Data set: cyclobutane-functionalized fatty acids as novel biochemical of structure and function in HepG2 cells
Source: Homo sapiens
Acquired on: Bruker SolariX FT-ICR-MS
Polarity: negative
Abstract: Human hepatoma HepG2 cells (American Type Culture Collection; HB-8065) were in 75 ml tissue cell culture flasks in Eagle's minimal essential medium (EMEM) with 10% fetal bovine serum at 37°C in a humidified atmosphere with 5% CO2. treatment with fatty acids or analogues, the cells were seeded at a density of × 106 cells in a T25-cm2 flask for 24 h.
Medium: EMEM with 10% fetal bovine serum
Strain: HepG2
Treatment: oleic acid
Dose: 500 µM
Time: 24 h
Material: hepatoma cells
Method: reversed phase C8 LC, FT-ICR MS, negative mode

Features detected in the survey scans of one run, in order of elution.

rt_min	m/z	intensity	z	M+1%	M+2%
40.51	459.196	8.5e4	-	-	-
40.59	748.553	1.1e5	-	-	-
40.60	859.605	7.2e4	-	-	-
40.63	831.575	1.2e5	-	-	-
40.66	793.516	9.9e4	-	-	-
40.68	844.512	9.3e4	-	-	-
40.74	743.526	1.3e5	-	-	-
40.75	751.516	1.2e5	-	-	-
40.75	805.561	1.1e5	-	-	-
40.77	671.068	9.7e4	-	-	-
40.78	833.591	8.8e4	-	-	-
40.80	827.084	1.3e5	-	-	-
40.83	855.574	1.0e5	-	-	-
40.86	748.552	8.4e4	-	-	-
40.96	1371.879	1.0e5	-	-	-
40.96	833.590	8.6e4	-	-	-
40.96	459.197	6.3e4	-	-	-
41.07	981.099	1.2e5	-	-	-
41.08	855.572	1.1e5	-	-	-
41.13	858.602	7.6e4	-	-	-
41.16	827.085	1.2e5	-	-	-
41.16	743.527	9.2e4	-	-	-
41.19	805.561	7.3e4	-	-	-
41.22	831.575	1.0e5	-	-	-
41.40	858.601	1.1e5	-	-	-
41.41	743.527	1.1e5	-	-	-
41.41	831.576	8.3e4	-	-	-
41.47	833.590	7.9e4	-	-	-
41.54	855.573	1.2e5	-	-	-
41.63	778.533	1.1e5	-	-	-
41.65	858.601	1.1e5	-	-	-
41.66	870.525	1.1e5	-	-	-
41.66	844.511	1.1e5	-	-	-
41.72	981.101	1.0e5	-	-	-
41.83	743.526	1.2e5	-	-	-
41.84	1425.910	1.0e5	-	-	-
41.86	831.576	7.5e4	-	-	-
41.89	804.543	1.1e5	-	-	-
41.92	844.512	1.1e5	-	-	-
41.99	671.069	1.1e5	-	-	-
42.02	778.532	1.1e5	-	-	-
42.05	833.591	9.8e4	-	-	-
42.20	740.507	9.5e4	-	-	-
42.22	805.561	9.2e4	-	-	-
42.26	833.590	1.0e5	-	-	-
42.37	858.602	1.1e5	-	-	-
42.37	671.069	1.1e5	-	-	-
42.40	1372.883	1.2e5	-	-	-
42.40	751.516	1.2e5	-	-	-
42.40	807.576	1.1e5	-	-	-
42.41	765.510	1.2e5	-	-	-
42.60	855.574	1.3e5	-	-	-
42.60	805.560	9.7e4	-	-	-
42.68	671.069	1.2e5	-	-	-
42.71	981.101	7.3e4	-	-	-
42.78	778.533	1.1e5	-	-	-
42.78	804.545	9.7e4	-	-	-
42.81	767.526	1.0e5	-	-	-
42.86	870.526	9.6e4	-	-	-
42.90	740.509	1.2e5	-	-	-
42.93	778.532	1.0e5	-	-	-
43.05	827.084	1.2e5	-	-	-
43.05	1372.883	1.1e5	-	-	-
43.07	981.101	1.2e5	-	-	-
43.10	844.513	7.8e4	-	-	-
43.16	858.601	1.3e5	-	-	-
43.37	804.559	1.3e5	-	-	-
43.37	740.507	1.0e5	-	-	-
43.39	807.576	1.1e5	-	-	-
43.39	765.510	9.0e4	-	-	-
43.45	855.573	1.1e5	-	-	-
43.50	765.510	1.2e5	-	-	-
43.53	844.510	9.6e4	-	-	-
43.60	805.562	6.8e4	-	-	-
43.63	981.098	8.5e4	-	-	-
43.65	1401.914	1.1e5	-	-	-
43.77	805.562	9.1e4	-	-	-
43.81	765.509	1.2e5	-	-	-
43.83	671.069	1.1e5	-	-	-
43.87	740.508	9.7e4	-	-	-
44.07	671.069	1.2e5	-	-	-
44.19	805.561	8.9e4	-	-	-
44.22	751.516	1.1e5	-	-	-
44.31	459.197	8.0e4	-	-	-
44.35	1453.940	1.3e5	-	-	-
44.35	747.549	1.0e5	-	-	-
44.35	738.493	8.8e4	-	-	-
44.37	844.510	1.1e5	-	-	-
44.38	740.508	1.1e5	-	-	-
44.49	671.069	1.1e5	-	-	-
44.50	805.561	1.1e5	-	-	-
44.50	778.532	9.8e4	-	-	-
44.56	751.516	1.3e5	-	-	-
44.65	870.525	9.6e4	-	-	-
44.67	778.532	1.1e5	-	-	-
44.74	859.604	9.1e4	-	-	-
44.75	747.549	1.3e5	-	-	-
44.78	740.508	1.3e5	-	-	-
44.80	1453.939	1.3e5	-	-	-
44.86	1428.925	9.4e4	-	-	-
45.02	740.508	8.5e4	-	-	-
45.04	778.533	1.1e5	-	-	-
45.20	844.512	1.1e5	-	-	-
45.26	767.525	8.2e4	-	-	-
45.28	870.525	9.3e4	-	-	-
45.29	981.100	1.1e5	-	-	-
45.29	751.516	1.1e5	-	-	-
45.41	767.525	1.0e5	-	-	-
45.43	1421.886	1.1e5	-	-	-
45.49	805.559	7.6e4	-	-	-
45.53	844.512	9.7e4	-	-	-
45.60	740.508	1.2e5	-	-	-
45.60	718.524	9.3e4	-	-	-
45.62	764.507	9.6e4	-	-	-
45.72	831.575	1.2e5	-	-	-
45.81	747.550	1.1e5	-	-	-
45.81	870.526	1.0e5	-	-	-
45.83	714.493	9.1e4	-	-	-
45.84	767.526	1.1e5	-	-	-
45.87	751.516	1.2e5	-	-	-
45.89	764.506	1.0e5	-	-	-
45.90	831.635	8.9e4	-	-	-
45.99	768.539	9.1e4	-	-	-
46.01	859.605	8.8e4	-	-	-
46.04	1453.944	1.1e5	-	-	-
46.05	716.509	8.3e4	-	-	-
46.14	747.550	1.2e5	-	-	-
46.14	649.809	8.2e4	-	-	-
46.25	831.639	7.7e4	-	-	-
46.29	649.774	7.8e4	-	-	-
46.31	767.525	1.0e5	-	-	-
46.32	764.507	9.5e4	-	-	-
46.40	671.068	1.2e5	-	-	-
46.41	1427.927	1.1e5	-	-	-
46.44	459.197	7.8e4	-	-	-
46.57	1401.915	1.2e5	-	-	-
46.62	981.102	9.1e4	-	-	-
46.63	767.526	9.6e4	-	-	-
46.71	764.506	9.6e4	-	-	-
46.84	671.069	1.1e5	-	-	-
46.87	859.604	1.1e5	-	-	-
46.93	831.575	8.8e4	-	-	-
47.01	764.506	9.6e4	-	-	-
47.05	747.550	1.2e5	-	-	-
47.05	716.509	8.4e4	-	-	-
47.07	1428.942	1.1e5	-	-	-
47.11	1455.956	9.3e4	-	-	-
47.13	671.068	1.3e5	-	-	-
47.47	834.596	7.0e4	-	-	-
47.55	981.099	8.1e4	-	-	-
47.62	831.576	8.4e4	-	-	-
47.71	764.506	9.6e4	-	-	-
47.77	459.196	5.5e4	-	-	-
47.78	859.604	1.1e5	-	-	-
47.86	740.507	1.0e5	-	-	-
47.86	805.562	7.1e4	-	-	-
47.98	714.493	7.5e4	-	-	-
48.05	459.197	8.8e4	-	-	-
48.20	859.605	1.0e5	-	-	-
48.38	870.525	8.3e4	-	-	-
48.46	827.084	1.3e5	-	-	-
48.49	747.550	8.9e4	-	-	-
48.57	805.561	9.5e4	-	-	-
48.62	671.069	1.3e5	-	-	-
48.62	764.507	1.1e5	-	-	-
48.68	831.573	9.0e4	-	-	-
48.69	859.605	1.2e5	-	-	-
48.69	844.510	8.8e4	-	-	-
48.81	459.197	7.8e4	-	-	-
48.89	716.509	8.5e4	-	-	-
48.95	981.100	7.8e4	-	-	-
49.04	718.525	8.1e4	-	-	-
49.05	831.576	9.3e4	-	-	-
49.07	671.069	1.3e5	-	-	-
49.07	870.526	7.1e4	-	-	-
49.08	459.196	1.0e5	-	-	-
49.13	747.550	8.7e4	-	-	-
49.16	858.657	8.7e4	-	-	-
49.19	859.605	1.2e5	-	-	-
49.38	768.537	6.8e4	-	-	-
49.40	764.507	8.3e4	-	-	-
49.41	831.638	7.7e4	-	-	-
49.44	649.349	7.2e4	-	-	-
49.46	747.550	9.0e4	-	-	-
49.53	831.576	1.1e5	-	-	-
49.56	766.522	1.1e5	-	-	-
49.59	768.539	9.7e4	-	-	-
49.59	858.657	9.0e4	-	-	-
49.59	648.812	6.7e4	-	-	-
49.65	859.604	1.1e5	-	-	-
49.65	874.557	7.9e4	-	-	-
49.83	766.522	9.4e4	-	-	-
49.86	859.604	1.0e5	-	-	-
49.89	751.516	1.1e5	-	-	-
50.01	805.561	8.9e4	-	-	-
50.11	716.510	8.4e4	-	-	-
50.11	828.083	7.8e4	-	-	-
50.17	766.523	1.3e5	-	-	-
50.17	671.069	1.3e5	-	-	-
50.25	831.575	8.5e4	-	-	-
